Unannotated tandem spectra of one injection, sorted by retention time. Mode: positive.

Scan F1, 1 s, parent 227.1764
(100.112 626), (209.164 404), (227.175 1000)

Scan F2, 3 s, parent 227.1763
(100.111 672), (209.164 406), (227.175 1000)

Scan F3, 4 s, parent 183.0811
(105.033 1000), (123.044 48), (123.080 53), (137.059 45), (137.096 43), (139.074 32), (141.054 32), (155.086 33), (165.018 32), (165.054 36), (165.090 66), (183.080 977)

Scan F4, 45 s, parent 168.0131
(130.981 136), (144.997 1000), (168.013 86)

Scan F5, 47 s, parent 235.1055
(111.053 176), (113.963 22), (131.974 55), (151.039 523), (151.074 17), (175.074 22), (175.110 19), (175.146 24), (177.089 19), (179.105 21), (189.091 26), (189.126 29), (193.121 17), (207.100 18), (207.137 19), (217.085 34), (217.122 36), (217.158 30), (235.105 1000)

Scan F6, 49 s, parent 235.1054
(111.053 169), (131.974 20), (133.102 16), (147.117 17), (151.038 475), (175.075 24), (175.112 24), (175.148 15), (189.091 27), (189.128 20), (189.165 17), (193.087 17), (193.123 26), (203.071 14), (217.085 30), (217.120 31), (217.157 29), (235.106 1000)

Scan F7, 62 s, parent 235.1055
(111.053 183), (151.038 473), (175.075 16), (175.112 18), (175.148 15), (189.127 15), (203.070 15), (207.052 42), (217.085 23), (217.122 27), (217.159 25), (235.106 1000)

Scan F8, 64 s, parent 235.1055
(111.053 157), (131.974 17), (151.038 483), (171.117 16), (175.076 18), (175.112 22), (189.091 17), (189.128 19), (207.101 15), (217.086 16), (217.121 33), (217.159 27), (235.106 1000)

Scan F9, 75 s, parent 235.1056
(111.053 146), (151.038 477), (151.075 15), (175.074 19), (189.091 20), (193.084 16), (193.122 16), (217.085 20), (217.121 21), (217.157 29), (235.106 1000)

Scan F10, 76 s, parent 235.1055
(111.053 173), (151.038 480), (161.095 17), (175.112 19), (189.091 16), (189.127 17), (193.123 17), (217.086 15), (217.123 26), (217.159 22), (235.106 1000)

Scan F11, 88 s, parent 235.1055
(111.053 157), (151.038 469), (175.074 17), (175.110 17), (189.090 15), (189.126 19), (189.162 16), (193.084 16), (193.121 17), (207.099 15), (217.084 19), (217.121 34), (217.157 25), (235.106 1000)

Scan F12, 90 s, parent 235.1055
(111.053 164), (151.038 474), (161.096 16), (175.075 15), (175.111 19), (189.091 25), (217.086 20), (217.122 22), (217.159 21), (235.106 1000)

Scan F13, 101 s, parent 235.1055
(111.053 178), (147.116 15), (151.039 508), (175.112 18), (189.091 21), (217.085 17), (217.122 21), (217.159 28), (235.106 1000)

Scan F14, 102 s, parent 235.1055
(111.053 161), (133.101 14), (151.039 462), (161.096 17), (175.076 25), (175.112 16), (179.107 15), (189.092 20), (189.126 27), (193.122 16), (217.086 21), (217.121 37), (217.160 21), (235.107 1000)

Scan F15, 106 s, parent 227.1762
(100.112 663), (117.138 23), (209.164 429), (227.175 1000)

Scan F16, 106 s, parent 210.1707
(57.003 109), (59.032 115), (93.970 124), (98.024 138), (104.927 124), (124.980 128), (143.025 135), (144.961 291), (149.023 277), (181.985 138), (182.117 216), (186.966 313), (192.065 309), (192.102 377), (193.049 721), (197.224 157), (210.171 1000)

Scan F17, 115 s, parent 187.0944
(114.090 11), (123.944 6), (131.084 7), (145.100 10), (146.960 6), (159.080 17), (159.116 8), (163.940 13), (181.949 14), (187.094 1000)

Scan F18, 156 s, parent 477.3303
(57.931 51), (78.922 61), (91.989 57), (92.943 76), (97.948 62), (100.996 68), (101.024 64), (119.870 63), (143.106 72), (175.813 64), (176.133 63), (209.827 98), (212.213 63), (215.009 60), (235.174 61), (249.156 886), (250.160 1000), (251.162 632), (269.080 141), (287.156 75), (307.114 167), (459.184 73), (459.293 79), (465.375 66)

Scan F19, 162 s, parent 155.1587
(91.054 163), (92.060 289), (121.098 736), (155.159 1000)

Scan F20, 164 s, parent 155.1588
(91.054 157), (92.060 280), (121.098 745), (155.159 1000)

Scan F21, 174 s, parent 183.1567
(123.080 37), (165.146 1000), (183.158 69)

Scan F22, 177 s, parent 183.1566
(123.080 32), (161.064 40), (165.146 1000), (183.158 70)

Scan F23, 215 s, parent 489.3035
(489.304 1000)

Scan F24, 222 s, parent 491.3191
(490.307 230), (491.318 1000)

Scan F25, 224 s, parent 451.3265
(98.096 102), (114.091 44), (128.069 52), (207.148 71), (208.133 281), (209.163 66), (210.148 1000), (227.175 472), (228.158 204), (244.201 36), (320.232 37), (324.264 51), (336.227 184), (337.211 803), (354.237 815), (433.318 95), (451.329 558)

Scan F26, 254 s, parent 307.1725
(185.136 1000), (186.139 81), (307.172 732)

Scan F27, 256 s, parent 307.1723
(185.136 1000), (186.139 78), (307.173 755)

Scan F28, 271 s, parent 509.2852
(473.308 1000), (474.311 242), (509.284 736)

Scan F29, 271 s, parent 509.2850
(473.308 811), (474.311 121), (509.284 1000)

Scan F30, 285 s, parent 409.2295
(95.043 8), (103.038 9), (164.916 7), (189.113 7), (223.093 13), (237.073 13), (237.108 12), (251.089 8), (261.144 11), (264.195 8), (281.183 48), (293.133 13), (307.148 11), (307.185 23), (321.167 14), (325.010 8), (331.680 7), (347.178 13), (349.122 11), (349.160 28), (351.139 9), (365.152 11), (366.840 8), (377.153 19), (391.130 19), (391.169 32), (391.211 17), (409.226 1000)

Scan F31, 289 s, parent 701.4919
(701.491 1000)

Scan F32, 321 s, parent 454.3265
(57.977 33), (80.012 36), (115.038 36), (152.024 39), (184.073 101), (210.148 354), (210.940 40), (226.189 65), (228.160 155), (313.729 35), (327.262 60), (336.225 165), (337.209 63), (344.141 37), (436.317 419), (454.331 1000)

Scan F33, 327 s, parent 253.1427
(93.070 92), (99.044 73), (101.023 96), (109.101 70), (111.044 65), (119.085 108), (125.059 59), (133.101 92), (135.116 180), (137.095 190), (147.117 172), (157.100 58), (161.096 64), (161.132 69), (175.002 86), (175.111 319), (179.106 78), (189.127 205), (193.085 90), (193.122 399), (195.101 98), (207.137 344), (217.122 242), (225.090 70), (225.127 60), (235.132 555), (235.165 128), (253.140 1000)

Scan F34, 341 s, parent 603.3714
(61.054 55), (74.020 56), (79.877 55), (152.025 64), (195.942 61), (256.202 54), (257.153 67), (261.324 63), (284.767 66), (293.745 57), (329.768 60), (359.016 72), (390.708 90), (414.463 72), (464.237 67), (483.959 62), (517.497 63), (585.272 78), (603.367 1000)

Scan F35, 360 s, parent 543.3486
(59.042 52), (84.067 58), (88.866 59), (109.150 59), (122.879 62), (134.883 63), (188.827 69), (210.147 76), (257.182 67), (273.829 62), (316.917 63), (479.297 317), (511.322 1000), (515.263 70)

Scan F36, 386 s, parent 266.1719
(64.084 22), (65.034 24), (119.060 94), (124.105 26), (153.100 41), (177.053 29), (178.056 25), (190.808 24), (195.064 55), (195.090 90), (196.068 94), (199.953 29), (208.139 27), (220.141 43), (223.016 26), (248.133 81), (266.168 1000)

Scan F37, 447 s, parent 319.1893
(105.033 12), (123.080 13), (125.095 16), (149.095 12), (151.075 20), (191.106 17), (191.142 20), (193.121 12), (204.137 14), (207.137 13), (211.147 35), (213.162 11), (221.164 55), (227.178 43), (229.158 12), (237.164 26), (243.173 27), (245.189 57), (255.173 173), (257.152 11), (259.168 15), (273.184 207), (275.163 19), (283.169 25), (291.195 87), (301.178 69), (301.215 28), (319.187 1000)

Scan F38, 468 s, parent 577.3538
(505.332 266), (506.336 65), (577.348 1000)

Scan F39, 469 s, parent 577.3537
(505.332 297), (506.336 71), (577.346 1000)

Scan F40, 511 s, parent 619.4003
(619.400 1000)

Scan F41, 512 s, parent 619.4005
(619.400 1000)

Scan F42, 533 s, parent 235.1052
(111.053 198), (151.038 498), (152.042 25), (235.105 1000)

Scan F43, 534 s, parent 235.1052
(111.053 178), (151.039 466), (235.105 1000)

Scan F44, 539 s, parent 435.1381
(369.080 32), (371.094 31), (389.107 176), (394.111 112), (407.117 545), (412.123 1000), (430.134 683), (435.140 153)

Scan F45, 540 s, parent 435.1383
(112.112 109), (229.031 39), (271.077 56), (351.068 32), (369.080 49), (371.095 37), (373.234 72), (389.106 233), (394.110 132), (407.117 804), (412.123 1000), (417.320 36), (430.133 683), (435.143 159)

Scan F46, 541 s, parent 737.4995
(737.499 1000)

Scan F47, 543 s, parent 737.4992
(737.500 1000), (737.612 29)

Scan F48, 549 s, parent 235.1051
(111.053 158), (151.039 455), (159.116 15), (217.158 22), (235.106 1000)

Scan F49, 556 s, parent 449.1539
(95.085 35), (109.101 34), (257.062 36), (295.114 45), (365.087 65), (383.096 231), (385.109 42), (403.122 319), (408.126 86), (421.133 1000), (426.138 912), (444.149 667), (449.158 133)

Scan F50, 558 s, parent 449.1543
(257.062 39), (365.086 32), (383.097 53), (385.109 38), (403.122 191), (408.126 120), (421.133 733), (426.138 1000), (444.149 716), (449.156 167)

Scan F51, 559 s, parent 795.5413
(795.540 1000)

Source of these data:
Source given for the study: environmental samples
Mass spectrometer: LTQ Orbitrap Elite
Sample: material: sea spray aerosol on filter
Project: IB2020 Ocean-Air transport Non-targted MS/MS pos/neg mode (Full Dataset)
